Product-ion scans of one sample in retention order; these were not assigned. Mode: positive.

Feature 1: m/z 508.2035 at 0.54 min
[
#1 103.0543,25
#2 120.0808,999
#3 121.0842,96
#4 131.0492,29
#5 149.0598,31
#6 164.0346,11
#7 166.0864,892
#8 167.0898,106
#9 207.0652,11
#10 508.1985,35
]

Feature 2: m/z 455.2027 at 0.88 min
[
#1 97.0293,17
#2 104.1071,366
#3 129.9596,16
#4 140.0683,241
#5 147.0456,19
#6 158.8073,15
#7 158.9756,19
#8 162.0552,204
#9 190.0520,21
#10 234.9916,27
#11 244.1329,19
#12 277.1201,33
#13 283.9885,16
#14 336.1122,51
#15 355.1361,15
#16 377.8629,15
#17 385.1459,14
#18 455.2023,999
]

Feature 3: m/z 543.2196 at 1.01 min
[
#1 118.0665,14
#2 132.0819,13
#3 144.0827,26
#4 146.0602,184
#5 147.0655,21
#6 159.0921,23
#7 188.0707,999
#8 189.0741,151
#9 205.0973,348
#10 206.1004,41
]

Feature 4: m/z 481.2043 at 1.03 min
[
#1 84.0450,19
#2 126.0563,45
#3 140.0701,478
#4 188.0736,43
#5 231.0795,14
#6 233.1423,17
#7 259.1229,82
#8 277.1017,30
#9 277.1291,579
#10 278.1323,114
#11 280.1316,15
#12 301.1450,20
#13 302.1241,317
#14 303.1273,71
#15 319.1156,39
#16 319.1512,999
#17 320.1544,187
#18 481.2027,330
]

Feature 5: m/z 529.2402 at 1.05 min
[
#1 118.0665,17
#2 140.0690,12
#3 144.0810,36
#4 146.0601,206
#5 147.0654,27
#6 159.0939,34
#7 188.0706,999
#8 189.0741,148
#9 205.0973,324
#10 206.1008,34
]

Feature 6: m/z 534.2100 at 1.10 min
[
#1 109.0297,17
#2 110.0601,57
#3 118.0667,23
#4 144.0811,31
#5 146.0601,211
#6 147.0650,21
#7 159.0940,28
#8 162.0574,75
#9 168.0657,115
#10 169.0707,16
#11 179.0494,30
#12 188.0707,999
#13 189.0742,145
#14 190.0524,25
#15 205.0974,282
#16 206.1010,42
#17 208.0639,19
#18 308.0966,20
]

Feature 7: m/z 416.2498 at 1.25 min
[
#1 85.0294,20
#2 86.0969,26
#3 89.0606,105
#4 103.0754,247
#5 122.0281,26
#6 133.0874,117
#7 140.0687,142
#8 147.1035,80
#9 148.9173,19
#10 209.1385,999
#11 210.1453,76
#12 211.1449,22
#13 213.0653,31
#14 252.0178,18
#15 284.1644,30
#16 296.1001,188
#17 297.1079,40
#18 307.1420,22
]

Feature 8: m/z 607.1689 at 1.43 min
[
#1 120.0823,23
#2 140.0697,45
#3 296.0490,29
#4 301.1241,28
#5 312.0414,190
#6 313.0486,36
#7 318.6596,19
#8 324.0470,24
#9 340.0379,130
#10 358.0537,168
#11 371.0920,25
#12 460.2686,20
#13 504.1050,223
#14 505.1122,64
#15 520.0994,999
#16 521.1013,260
#17 522.1091,41
#18 607.1677,192
]

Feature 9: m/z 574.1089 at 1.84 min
[
#1 98.9764,200
#2 127.0404,145
#3 140.0701,425
#4 158.9979,115
#5 201.0106,209
#6 219.0177,764
#7 237.0283,999
#8 261.0275,364
#9 270.0319,146
#10 279.0388,575
#11 282.0308,134
#12 294.0330,247
#13 307.0390,159
#14 312.0438,155
#15 347.1000,90
#16 454.0671,606
#17 455.0758,155
#18 472.0765,343
]

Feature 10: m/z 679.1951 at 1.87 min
[
#1 85.0294,32
#2 97.0285,36
#3 109.0297,137
#4 127.0391,64
#5 130.0668,27
#6 162.0551,999
#7 163.0586,102
#8 188.0369,32
#9 190.0499,419
#10 191.0534,52
#11 208.0605,256
#12 209.0666,30
#13 262.0753,34
#14 270.0757,61
#15 316.0815,89
#16 334.0921,77
#17 352.1039,40
#18 478.1324,36
]

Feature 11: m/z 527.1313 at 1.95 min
[
#1 85.0293,42
#2 86.0973,47
#3 97.0291,19
#4 127.0406,38
#5 140.0683,999
#6 141.0732,47
#7 147.0781,22
#8 178.0516,25
#9 207.0682,22
#10 244.1320,41
#11 245.1364,43
#12 300.1388,45
#13 307.1344,67
#14 317.0905,59
#15 365.0918,163
#16 366.0946,19
#17 494.2939,51
#18 527.1369,575
]

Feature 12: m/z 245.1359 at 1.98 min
[
#1 86.0977,999
#2 87.1010,74
#3 124.0888,89
#4 132.1040,59
]

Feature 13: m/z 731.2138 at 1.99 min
[
#1 85.0285,12
#2 150.0551,110
#3 166.0500,193
#4 167.0536,17
#5 178.0500,999
#6 179.0535,102
#7 194.0449,235
#8 195.0483,22
#9 196.0605,268
#10 197.0637,28
#11 212.0555,92
#12 357.1101,69
#13 358.1120,20
#14 447.3482,12
]

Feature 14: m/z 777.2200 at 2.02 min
[
#1 95.0492,30
#2 110.0602,40
#3 123.0441,44
#4 137.0472,57
#5 138.0552,44
#6 153.0545,52
#7 166.0500,872
#8 167.0535,90
#9 181.0370,117
#10 194.0449,999
#11 195.0484,117
#12 196.0605,588
#13 197.0639,62
#14 212.0554,362
#15 213.0587,33
#16 224.0555,939
#17 225.0592,122
#18 242.0659,211
]

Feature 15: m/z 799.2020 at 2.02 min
[
#1 166.0501,34
#2 169.0474,28
#3 185.0421,828
#4 186.0457,68
#5 191.0555,134
#6 203.0526,169
#7 218.0427,30
#8 231.0477,496
#9 232.0507,47
#10 246.0376,34
#11 266.9826,30
#12 396.0904,130
#13 409.0980,37
#14 426.1009,999
#15 427.1042,212
#16 428.1089,28
#17 477.0730,31
#18 495.0838,43
]

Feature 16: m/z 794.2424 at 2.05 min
[
#1 85.0291,26
#2 109.0291,25
#3 127.0406,63
#4 140.0691,32
#5 153.0565,25
#6 166.0521,187
#7 177.0571,60
#8 181.0368,88
#9 194.0448,205
#10 196.0606,542
#11 197.0661,60
#12 212.0556,115
#13 224.0355,60
#14 224.0555,999
#15 225.0597,138
#16 242.0659,548
#17 243.0730,64
#18 447.3532,27
]

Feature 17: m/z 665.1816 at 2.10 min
[
#1 81.0342,38
#2 85.0287,57
#3 97.0293,36
#4 109.0284,161
#5 127.0391,103
#6 162.0549,999
#7 163.0588,101
#8 177.0573,52
#9 178.0606,15
#10 184.0623,30
#11 190.0498,372
#12 191.0534,61
#13 208.0604,245
#14 270.0763,52
#15 316.0814,57
#16 317.0877,14
#17 334.0912,73
#18 447.3541,17
]

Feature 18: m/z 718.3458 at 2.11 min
[
#1 98.0973,43
#2 118.0875,120
#3 119.0500,16
#4 155.1181,82
#5 214.1942,40
#6 229.2059,49
#7 251.0740,62
#8 265.0855,157
#9 266.0916,26
#10 322.1465,19
#11 450.2433,36
#12 464.2613,50
#13 493.2148,44
#14 493.2805,999
#15 494.2835,352
#16 495.2907,24
#17 557.1470,100
#18 558.1556,16
]

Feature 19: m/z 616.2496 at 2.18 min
[
#1 89.1082,42
#2 109.0284,73
#3 127.0406,49
#4 145.0284,120
#5 162.0549,706
#6 163.0606,61
#7 167.0702,116
#8 177.0546,999
#9 178.0578,107
#10 190.0496,181
#11 205.0892,58
#12 208.0604,123
#13 217.0892,51
#14 248.1320,116
#15 265.1542,659
#16 266.1577,126
#17 330.1149,36
#18 383.1492,104
]

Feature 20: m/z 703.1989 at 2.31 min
[
#1 81.0337,22
#2 109.0285,86
#3 127.0390,51
#4 146.0602,21
#5 162.0550,999
#6 163.0585,98
#7 190.0499,363
#8 191.0531,43
#9 204.0657,19
#10 208.0605,215
#11 209.0638,24
#12 262.0708,26
#13 270.0758,60
#14 298.0702,34
#15 316.0812,64
#16 334.0919,60
#17 352.1028,29
#18 447.3473,15
]

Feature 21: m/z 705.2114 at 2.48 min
[
#1 109.0285,198
#2 127.0390,183
#3 140.0683,217
#4 146.0601,999
#5 147.0442,476
#6 147.0652,89
#7 162.0550,785
#8 163.0584,94
#9 174.0550,430
#10 190.0499,354
#11 192.0656,315
#12 204.1019,160
#13 208.0603,259
#14 213.1308,55
#15 300.0856,55
#16 318.0968,71
#17 334.0914,101
#18 352.1030,65
]

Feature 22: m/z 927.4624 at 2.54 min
[
#1 314.1833,22
#2 460.2206,999
#3 461.2237,302
#4 462.2267,28
#5 490.2310,904
#6 491.2343,272
#7 492.2364,29
]

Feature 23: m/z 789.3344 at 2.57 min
[
#1 91.0543,27
#2 119.0491,71
#3 147.0440,999
#4 148.0474,104
#5 162.0549,279
#6 163.0586,26
#7 190.0498,80
#8 203.1178,58
#9 204.1020,386
#10 205.1054,47
#11 208.0602,36
#12 218.1180,34
#13 274.1910,59
#14 275.1726,44
#15 292.2012,124
#16 438.2383,74
#17 643.2979,43
#18 789.3344,253
]

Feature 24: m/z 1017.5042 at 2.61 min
[
#1 81.0342,21
#2 109.0296,62
#3 127.0407,56
#4 146.0613,26
#5 147.0456,21
#6 162.0549,255
#7 177.0571,49
#8 190.0498,119
#9 207.0681,68
#10 208.0602,91
#11 231.1413,51
#12 316.0863,18
#13 344.1985,18
#14 520.1685,31
#15 520.2416,999
#16 521.1736,20
#17 521.2443,344
#18 522.2533,48
]

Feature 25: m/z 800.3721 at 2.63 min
[
#1 105.0699,142
#2 109.0287,51
#3 133.0648,217
#4 161.0597,999
#5 162.0654,119
#6 167.0703,74
#7 177.0545,80
#8 193.0858,830
#9 194.0890,115
#10 207.0649,120
#11 213.1274,332
#12 214.1306,58
#13 229.1256,57
#14 231.1379,544
#15 232.1413,94
#16 375.1790,105
#17 393.1895,76
#18 447.3451,45
]

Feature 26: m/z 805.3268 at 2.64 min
[
#1 109.0297,28
#2 127.0403,36
#3 146.0614,16
#4 147.0442,49
#5 161.0606,19
#6 162.0550,80
#7 167.0705,71
#8 177.0572,45
#9 181.0499,48
#10 190.0524,26
#11 207.0652,46
#12 232.0707,82
#13 233.0830,32
#14 451.1935,82
#15 475.1656,39
#16 595.2365,159
#17 596.2391,57
#18 805.3248,999
]

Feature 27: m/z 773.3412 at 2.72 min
[
#1 91.0543,26
#2 119.0492,68
#3 146.0601,234
#4 147.0441,999
#5 148.0474,98
#6 174.0550,82
#7 192.0655,30
#8 203.1177,62
#9 204.1020,418
#10 205.1053,59
#11 218.1174,31
#12 221.1287,26
#13 274.1909,67
#14 275.1727,40
#15 292.2014,121
#16 438.2389,77
#17 627.3022,49
#18 773.3391,247
]

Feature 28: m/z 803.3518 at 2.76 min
[
#1 109.0296,129
#2 127.0391,175
#3 145.0285,169
#4 146.0601,654
#5 147.0441,768
#6 162.0570,212
#7 167.0724,144
#8 174.0549,255
#9 177.0547,999
#10 181.0521,140
#11 204.1022,353
#12 207.0651,213
#13 234.1123,642
#14 292.2058,139
#15 322.2130,175
#16 468.2491,260
#17 469.2622,118
#18 803.3500,631
]

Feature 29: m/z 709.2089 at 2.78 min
[
#1 97.0285,55
#2 109.0285,122
#3 127.0391,94
#4 146.0600,999
#5 147.0446,49
#6 147.0635,85
#7 162.0550,61
#8 166.0499,49
#9 174.0550,483
#10 175.0607,52
#11 177.0549,72
#12 192.0655,471
#13 193.0695,50
#14 194.0447,120
#15 300.0865,45
#16 318.0971,97
#17 336.1071,84
#18 520.1451,52
]

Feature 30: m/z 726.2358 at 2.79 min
[
#1 109.0284,163
#2 127.0388,142
#3 146.0601,999
#4 147.0443,109
#5 147.0634,84
#6 162.0572,85
#7 166.0496,72
#8 174.0549,533
#9 175.0392,85
#10 175.0606,53
#11 177.0547,100
#12 192.0655,532
#13 193.0716,56
#14 194.0448,153
#15 207.0651,292
#16 300.0916,62
#17 318.0969,168
#18 336.1076,130
]

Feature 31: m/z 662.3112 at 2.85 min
[
#1 109.0285,135
#2 146.0602,155
#3 147.0441,496
#4 161.0602,180
#5 162.0571,213
#6 177.0546,856
#7 179.0706,134
#8 180.0779,221
#9 191.0731,328
#10 192.0782,999
#11 204.1020,893
#12 207.0681,207
#13 292.2012,209
#14 321.0755,310
#15 353.1090,186
#16 371.1122,189
#17 516.2708,175
#18 662.3062,913
]

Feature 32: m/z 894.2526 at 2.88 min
[
#1 81.0344,54
#2 109.0285,154
#3 127.0389,81
#4 146.0600,529
#5 147.0442,54
#6 147.0654,53
#7 162.0550,999
#8 163.0587,91
#9 174.0552,217
#10 177.0546,115
#11 190.0498,400
#12 192.0656,146
#13 207.0652,60
#14 208.0603,337
#15 254.0808,58
#16 316.0811,78
#17 334.0916,114
#18 352.1030,66
]

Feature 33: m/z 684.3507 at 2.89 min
[
#1 91.0541,18
#2 109.0286,17
#3 119.0492,55
#4 147.0441,999
#5 148.0475,104
#6 162.0550,36
#7 203.1177,71
#8 204.1020,385
#9 205.1052,56
#10 207.0657,21
#11 218.1176,43
#12 274.1911,68
#13 275.1712,28
#14 292.2012,84
#15 438.2383,48
#16 538.3116,62
#17 539.3164,26
#18 684.3495,348
]

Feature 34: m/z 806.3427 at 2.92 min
[
#1 109.0285,121
#2 127.0391,108
#3 145.0306,52
#4 146.0601,111
#5 147.0442,268
#6 162.0550,999
#7 163.0606,88
#8 175.0412,56
#9 177.0548,217
#10 190.0499,297
#11 204.1018,177
#12 207.0651,177
#13 208.0638,205
#14 209.0837,49
#15 316.0815,86
#16 334.0972,61
#17 595.2496,51
#18 806.3328,446
]

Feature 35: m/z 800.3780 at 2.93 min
[
#1 105.0700,166
#2 109.0286,92
#3 133.0647,218
#4 140.0700,97
#5 146.0601,181
#6 147.0442,171
#7 161.0598,999
#8 162.0571,187
#9 162.0692,66
#10 177.0547,129
#11 190.0500,74
#12 193.0859,718
#13 194.0894,81
#14 204.1021,74
#15 207.0650,105
#16 213.1302,59
#17 231.1379,260
#18 444.2358,62
]

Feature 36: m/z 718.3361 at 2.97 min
[
#1 91.0542,38
#2 119.0492,64
#3 140.0682,20
#4 147.0441,999
#5 148.0474,103
#6 162.0548,27
#7 203.1179,76
#8 204.1021,372
#9 205.1054,58
#10 207.0647,24
#11 218.1178,43
#12 274.1912,66
#13 275.1724,33
#14 292.2016,86
#15 438.2386,41
#16 572.2960,60
#17 573.2983,21
#18 718.3336,286
]

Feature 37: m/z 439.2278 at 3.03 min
[
#1 86.0972,40
#2 91.0554,41
#3 119.0492,86
#4 120.0822,38
#5 130.1242,46
#6 137.0607,33
#7 145.0304,48
#8 147.0441,999
#9 148.0475,120
#10 177.0545,197
#11 204.1020,834
#12 205.1057,167
#13 275.1745,164
#14 276.1630,41
#15 292.2011,150
#16 293.1904,541
#17 294.1895,136
#18 439.2299,584
]

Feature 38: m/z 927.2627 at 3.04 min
[
#1 109.0285,180
#2 127.0390,165
#3 146.0601,561
#4 147.0440,164
#5 162.0550,999
#6 163.0586,94
#7 174.0551,280
#8 175.0390,371
#9 177.0549,169
#10 190.0497,382
#11 192.0652,252
#12 207.0652,975
#13 208.0649,243
#14 297.0758,84
#15 315.0860,73
#16 316.0813,83
#17 318.0966,74
#18 334.0921,91
]

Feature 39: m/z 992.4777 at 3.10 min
[
#1 119.0491,88
#2 146.0599,41
#3 147.0440,999
#4 148.0473,102
#5 162.0549,81
#6 203.1179,56
#7 204.1019,485
#8 205.1051,55
#9 213.1273,598
#10 214.1307,94
#11 274.1907,63
#12 366.1547,54
#13 436.2444,45
#14 454.2550,78
#15 600.2909,61
#16 812.4124,43
#17 974.4647,201
#18 975.4674,131
]

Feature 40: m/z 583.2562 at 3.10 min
[
#1 81.0344,66
#2 133.0649,109
#3 147.0439,100
#4 167.0703,486
#5 171.1188,65
#6 177.0546,70
#7 193.0890,65
#8 199.1117,572
#9 200.1183,90
#10 213.1271,106
#11 227.1067,999
#12 228.1103,223
#13 229.1227,91
#14 245.1171,146
#15 371.1495,72
#16 389.1602,290
#17 390.1640,75
#18 583.2554,154
]

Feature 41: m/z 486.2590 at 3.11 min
[
#1 86.0965,40
#2 89.1083,22
#3 117.0347,20
#4 145.0284,181
#5 146.0337,21
#6 147.0440,33
#7 156.0788,23
#8 177.0546,999
#9 178.0580,115
#10 183.1516,17
#11 213.1309,22
#12 248.1284,45
#13 265.1276,25
#14 265.1543,452
#15 266.1573,91
#16 291.1340,38
#17 441.2013,114
#18 442.2061,40
]

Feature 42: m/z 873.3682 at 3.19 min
[
#1 109.0284,27
#2 127.0387,21
#3 146.0601,83
#4 147.0444,31
#5 162.0548,103
#6 174.0551,38
#7 175.0387,18
#8 177.0544,52
#9 190.0493,38
#10 192.0654,20
#11 207.0653,51
#12 213.1270,18
#13 433.1732,999
#14 434.1762,297
#15 435.1802,26
#16 463.1836,936
#17 464.1870,269
#18 465.1881,27
]

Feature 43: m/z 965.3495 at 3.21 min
[
#1 109.0285,197
#2 127.0388,118
#3 146.0600,728
#4 147.0439,230
#5 162.0549,999
#6 163.0592,93
#7 174.0575,253
#8 175.0414,87
#9 177.0548,122
#10 190.0498,363
#11 192.0656,118
#12 207.0649,262
#13 208.0637,241
#14 270.0809,64
#15 316.0872,66
#16 463.1837,131
#17 497.1686,69
#18 525.1660,105
]

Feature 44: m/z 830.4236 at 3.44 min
[
#1 119.0491,77
#2 147.0440,999
#3 148.0473,98
#4 203.1176,109
#5 204.1019,654
#6 205.1052,91
#7 213.1273,786
#8 214.1306,132
#9 218.1176,65
#10 274.1909,123
#11 275.1729,85
#12 292.2012,207
#13 357.1696,50
#14 438.2383,120
#15 666.3747,64
#16 812.4109,450
#17 813.4144,275
#18 814.4194,82
]

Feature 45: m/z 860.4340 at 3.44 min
[
#1 145.0284,246
#2 147.0440,269
#3 177.0546,926
#4 178.0580,93
#5 203.1178,99
#6 204.1020,732
#7 205.1053,92
#8 213.1274,999
#9 214.1308,158
#10 274.1907,105
#11 275.1734,119
#12 292.2014,280
#13 322.2122,118
#14 468.2492,386
#15 469.2520,125
#16 842.4222,359
#17 843.4257,257
#18 844.4309,90
]

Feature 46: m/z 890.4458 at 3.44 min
[
#1 145.0284,249
#2 162.0545,50
#3 177.0546,999
#4 178.0580,81
#5 213.1273,708
#6 214.1309,116
#7 233.1286,77
#8 234.1123,507
#9 235.1154,66
#10 248.1275,50
#11 304.2014,114
#12 305.1834,101
#13 322.2121,305
#14 498.2595,314
#15 499.2621,79
#16 872.4327,230
#17 873.4362,163
#18 874.4440,73
]

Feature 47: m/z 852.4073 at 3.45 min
[
#1 109.0295,38
#2 127.0389,36
#3 146.0600,65
#4 147.0457,26
#5 161.0614,26
#6 162.0548,118
#7 174.0573,28
#8 177.0545,90
#9 190.0526,46
#10 207.0650,55
#11 208.0637,30
#12 213.1271,99
#13 231.1410,21
#14 314.1871,23
#15 460.2202,504
#16 461.2235,139
#17 575.5024,57
#18 852.4037,999
]

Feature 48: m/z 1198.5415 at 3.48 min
[
#1 91.0551,61
#2 109.0297,68
#3 119.0490,156
#4 127.0405,55
#5 146.0601,142
#6 147.0441,999
#7 148.0474,83
#8 162.0550,238
#9 174.0570,74
#10 175.0392,139
#11 177.0544,150
#12 190.0499,91
#13 203.1203,56
#14 204.1018,342
#15 207.0652,460
#16 213.1276,439
#17 214.1340,57
#18 227.1102,69
]

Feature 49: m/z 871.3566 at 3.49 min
[
#1 109.0296,143
#2 127.0401,118
#3 145.0287,165
#4 146.0600,230
#5 147.0462,101
#6 161.0621,94
#7 162.0549,343
#8 167.0729,92
#9 174.0573,116
#10 177.0547,999
#11 181.0494,282
#12 190.0496,125
#13 207.0655,192
#14 213.1273,176
#15 291.1382,119
#16 381.1330,148
#17 397.1277,181
#18 871.3527,584
]

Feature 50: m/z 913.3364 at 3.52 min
[
#1 106.0264,68
#2 137.0704,65
#3 146.0600,131
#4 147.0441,151
#5 162.0571,130
#6 174.0574,52
#7 177.0571,66
#8 190.0498,57
#9 204.1025,72
#10 207.0650,74
#11 213.1276,93
#12 242.0788,165
#13 243.0892,55
#14 256.0939,96
#15 287.1363,245
#16 463.1837,999
#17 464.1867,265
#18 520.2438,86
]

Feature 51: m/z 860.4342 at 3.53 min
[
#1 109.0285,104
#2 145.0285,211
#3 147.0441,360
#4 177.0546,940
#5 204.1019,149
#6 213.1274,999
#7 214.1310,164
#8 234.1124,851
#9 235.1156,126
#10 292.2012,163
#11 305.1902,112
#12 322.2123,195
#13 468.2493,394
#14 469.2525,116
#15 696.3848,206
#16 842.4227,485
#17 843.4242,305
#18 844.4313,118
]

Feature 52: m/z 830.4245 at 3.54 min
[
#1 119.0492,86
#2 147.0441,999
#3 148.0474,89
#4 203.1179,95
#5 204.1020,830
#6 205.1053,90
#7 213.1274,702
#8 214.1310,109
#9 274.1910,85
#10 275.1732,68
#11 292.2015,137
#12 438.2389,94
#13 649.3522,80
#14 666.3751,211
#15 667.3781,114
#16 812.4118,503
#17 813.4153,339
#18 814.4219,140
]

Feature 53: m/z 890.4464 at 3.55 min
[
#1 145.0283,223
#2 167.0702,51
#3 177.0546,999
#4 178.0581,82
#5 181.0495,168
#6 213.1274,388
#7 214.1307,66
#8 234.1124,424
#9 235.1157,54
#10 291.1334,52
#11 304.2066,50
#12 305.1908,56
#13 322.2122,135
#14 498.2595,151
#15 696.3849,117
#16 697.3883,54
#17 872.4327,202
#18 873.4355,134
]

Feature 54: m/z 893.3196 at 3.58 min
[
#1 109.0287,166
#2 145.0287,224
#3 146.0620,207
#4 147.0459,155
#5 162.0573,452
#6 177.0546,959
#7 178.0579,233
#8 181.0496,215
#9 190.0497,226
#10 205.0473,999
#11 207.0682,137
#12 208.0647,161
#13 211.1146,114
#14 213.1275,748
#15 214.1339,153
#16 231.1417,151
#17 234.1160,149
#18 893.3232,434
]

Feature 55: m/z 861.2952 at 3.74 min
[
#1 109.0294,49
#2 119.0500,45
#3 127.0403,51
#4 130.0652,103
#5 147.0443,132
#6 162.0569,77
#7 175.0368,999
#8 176.0424,90
#9 177.0551,160
#10 205.0501,68
#11 207.0653,385
#12 213.1276,100
#13 439.1459,68
#14 440.1503,71
#15 453.1528,128
#16 454.1593,38
#17 637.2332,29
#18 861.2911,263
]

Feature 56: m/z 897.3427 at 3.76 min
[
#1 106.0263,90
#2 119.0493,41
#3 137.0686,59
#4 147.0441,488
#5 203.1178,59
#6 204.1021,230
#7 228.0631,39
#8 242.0788,182
#9 243.0846,51
#10 256.0944,78
#11 274.1052,29
#12 274.1908,47
#13 275.1735,26
#14 287.1362,212
#15 292.2015,60
#16 463.1839,999
#17 464.1871,280
#18 897.3420,398
]

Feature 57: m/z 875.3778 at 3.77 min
[
#1 137.0599,123
#2 145.0285,167
#3 167.0704,210
#4 177.0547,999
#5 178.0581,121
#6 181.0523,54
#7 191.0703,34
#8 205.0473,373
#9 206.0537,38
#10 213.1271,72
#11 217.0863,40
#12 231.1378,45
#13 291.1333,189
#14 417.1549,45
#15 429.1530,35
#16 565.2072,67
#17 593.2018,49
#18 681.3000,63
]

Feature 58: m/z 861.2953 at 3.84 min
[
#1 109.0297,79
#2 127.0406,164
#3 145.0302,57
#4 146.0614,63
#5 147.0457,236
#6 162.0569,184
#7 175.0369,999
#8 177.0550,437
#9 178.0601,72
#10 204.1043,53
#11 205.0499,230
#12 207.0654,260
#13 208.0635,53
#14 213.1278,272
#15 231.1399,52
#16 232.0740,154
#17 453.1586,129
#18 861.2881,406
]

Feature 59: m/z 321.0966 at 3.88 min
[
#1 123.1179,47
#2 143.0506,47
#3 160.0535,66
#4 161.0598,999
#5 162.0644,74
#6 175.0758,271
#7 187.0421,44
#8 201.0544,371
#9 202.1089,54
#10 205.0503,230
#11 219.0666,66
#12 229.0525,141
#13 247.0640,171
#14 257.1094,44
#15 275.1191,65
#16 277.1120,67
#17 303.0908,73
#18 321.1008,133
]

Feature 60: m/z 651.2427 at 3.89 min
[
#1 109.0295,34
#2 127.0402,27
#3 145.0299,87
#4 146.0613,32
#5 147.0455,99
#6 162.0562,31
#7 175.0410,24
#8 177.0547,227
#9 181.0510,35
#10 207.0678,27
#11 213.1301,41
#12 269.1939,25
#13 425.1255,48
#14 440.1433,447
#15 441.1557,126
#16 503.2747,40
#17 542.2792,26
#18 651.2411,999
]

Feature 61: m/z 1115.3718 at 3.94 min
[
#1 127.0404,157
#2 146.0619,197
#3 147.0454,119
#4 162.0547,252
#5 174.0572,64
#6 177.0569,195
#7 190.0526,146
#8 205.0473,999
#9 206.0528,71
#10 213.1309,226
#11 452.1524,208
#12 453.1509,334
#13 454.1613,69
#14 677.2216,775
#15 678.2277,304
#16 679.2375,66
#17 890.3067,114
#18 891.3120,72
]

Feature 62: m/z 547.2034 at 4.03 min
[
#1 91.0546,20
#2 119.0504,125
#3 145.0298,22
#4 147.0441,999
#5 148.0496,89
#6 177.0571,83
#7 248.0847,21
#8 257.9183,20
#9 279.8018,20
#10 291.1031,31
#11 319.0999,35
#12 321.0794,25
#13 323.1290,27
#14 336.1041,42
#15 351.1288,112
#16 368.1298,26
#17 383.1488,192
#18 384.1569,35
]

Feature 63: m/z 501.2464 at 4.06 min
[
#1 185.0420,254
#2 186.0457,19
#3 339.1993,16
#4 501.2455,999
]

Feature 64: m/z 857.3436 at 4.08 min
[
#1 115.0880,41
#2 119.0502,45
#3 145.0286,140
#4 147.0441,999
#5 148.0490,69
#6 167.0720,38
#7 177.0546,502
#8 178.0605,39
#9 191.0730,43
#10 204.1048,35
#11 205.0473,106
#12 213.1303,58
#13 283.0183,153
#14 323.0958,43
#15 550.1833,171
#16 551.1970,49
#17 681.3025,135
#18 682.3054,64
]

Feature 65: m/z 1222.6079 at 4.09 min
[
#1 91.0542,59
#2 107.0491,56
#3 119.0492,121
#4 147.0441,987
#5 148.0474,80
#6 185.1323,44
#7 203.1175,69
#8 204.1020,474
#9 205.1052,56
#10 213.1274,999
#11 214.1309,152
#12 231.1375,41
#13 274.1902,53
#14 357.1701,56
#15 666.3738,51
#16 812.4108,55
#17 1186.5782,60
#18 1187.5886,48
]

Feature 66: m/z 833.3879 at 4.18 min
[
#1 81.0708,37
#2 95.0865,44
#3 145.0285,184
#4 147.0459,40
#5 177.0339,35
#6 177.0546,999
#7 178.0584,118
#8 213.1274,580
#9 214.1309,88
#10 248.1322,49
#11 265.1544,411
#12 266.1621,54
#13 291.1382,42
#14 299.2048,37
#15 375.1881,38
#16 441.2019,223
#17 442.2054,71
#18 575.5030,119
]

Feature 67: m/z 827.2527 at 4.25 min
[
#1 147.0441,350
#2 148.0489,46
#3 177.0565,137
#4 185.1342,58
#5 205.0490,56
#6 213.1275,999
#7 214.1331,85
#8 229.1222,199
#9 230.0587,165
#10 231.1379,855
#11 375.1867,147
#12 393.1015,161
#13 393.1908,246
#14 439.1442,96
#15 456.1449,52
#16 457.1456,262
#17 809.2479,174
#18 827.2477,173
]

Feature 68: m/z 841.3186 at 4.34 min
[
#1 109.9153,25
#2 145.0283,287
#3 147.0458,102
#4 162.0560,26
#5 177.0545,999
#6 178.0605,109
#7 181.0519,95
#8 207.0669,28
#9 213.1297,28
#10 361.7102,26
#11 374.1485,28
#12 401.1243,202
#13 554.3724,26
#14 635.4307,27
#15 665.2802,37
#16 793.6834,25
#17 813.9496,34
#18 839.7873,32
]

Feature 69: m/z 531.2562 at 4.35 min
[
#1 89.0602,17
#2 115.8921,15
#3 127.0408,16
#4 143.0174,26
#5 145.0301,15
#6 147.0456,67
#7 177.0564,63
#8 185.0422,293
#9 265.7829,17
#10 369.2105,32
#11 531.2562,999
]

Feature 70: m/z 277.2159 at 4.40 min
[
#1 79.0546,152
#2 80.9482,432
#3 81.0702,662
#4 91.0542,499
#5 93.0700,499
#6 95.0857,590
#7 105.0709,360
#8 107.0857,406
#9 109.1024,310
#10 121.1024,251
#11 123.1179,253
#12 135.1186,363
#13 137.0600,427
#14 149.0252,462
#15 149.1345,299
#16 219.0610,293
#17 233.1361,306
#18 277.2196,999
]

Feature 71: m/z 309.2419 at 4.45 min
[
#1 79.0543,329
#2 81.0700,579
#3 93.0699,703
#4 95.0492,552
#5 95.0857,478
#6 97.1012,312
#7 99.0806,580
#8 107.0856,563
#9 109.0650,323
#10 109.1024,327
#11 113.0597,841
#12 121.1010,491
#13 125.0976,400
#14 135.0806,467
#15 151.1138,332
#16 277.2154,999
#17 291.1958,516
#18 309.2459,511
]

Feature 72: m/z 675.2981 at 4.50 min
[
#1 83.9043,24
#2 89.9646,32
#3 91.0548,34
#4 131.0945,26
#5 147.0457,143
#6 167.0712,31
#7 177.0557,42
#8 185.0438,58
#9 267.0866,39
#10 329.0837,664
#11 330.0923,51
#12 431.3578,29
#13 675.2987,999
]

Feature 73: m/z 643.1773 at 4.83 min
[
#1 85.0292,21
#2 117.0345,21
#3 145.0284,231
#4 147.0451,21
#5 177.0546,999
#6 178.0605,104
#7 181.0514,20
#8 199.0391,44
#9 230.2514,22
#10 270.0843,19
#11 427.1385,281
#12 428.1504,87
#13 449.0621,45
#14 449.1198,444
#15 450.1246,143
#16 472.3214,21
#17 539.3900,19
#18 643.1774,163
]

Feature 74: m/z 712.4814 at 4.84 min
[
#1 79.0543,20
#2 81.0700,48
#3 83.0856,20
#4 91.0542,21
#5 93.0699,22
#6 95.0855,57
#7 97.1011,16
#8 107.0855,16
#9 109.1012,30
#10 119.0855,47
#11 121.1012,24
#12 133.1012,19
#13 250.2527,63
#14 262.2525,32
#15 280.2629,999
#16 281.2662,214
#17 298.2733,108
#18 299.2764,22
]

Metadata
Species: Zea mays with Bacillus subtilis
MS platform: Q-Exactive
Preparation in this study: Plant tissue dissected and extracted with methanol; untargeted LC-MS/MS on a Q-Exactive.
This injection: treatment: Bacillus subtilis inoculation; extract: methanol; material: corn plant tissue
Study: Corn-Bacillus Interaction V
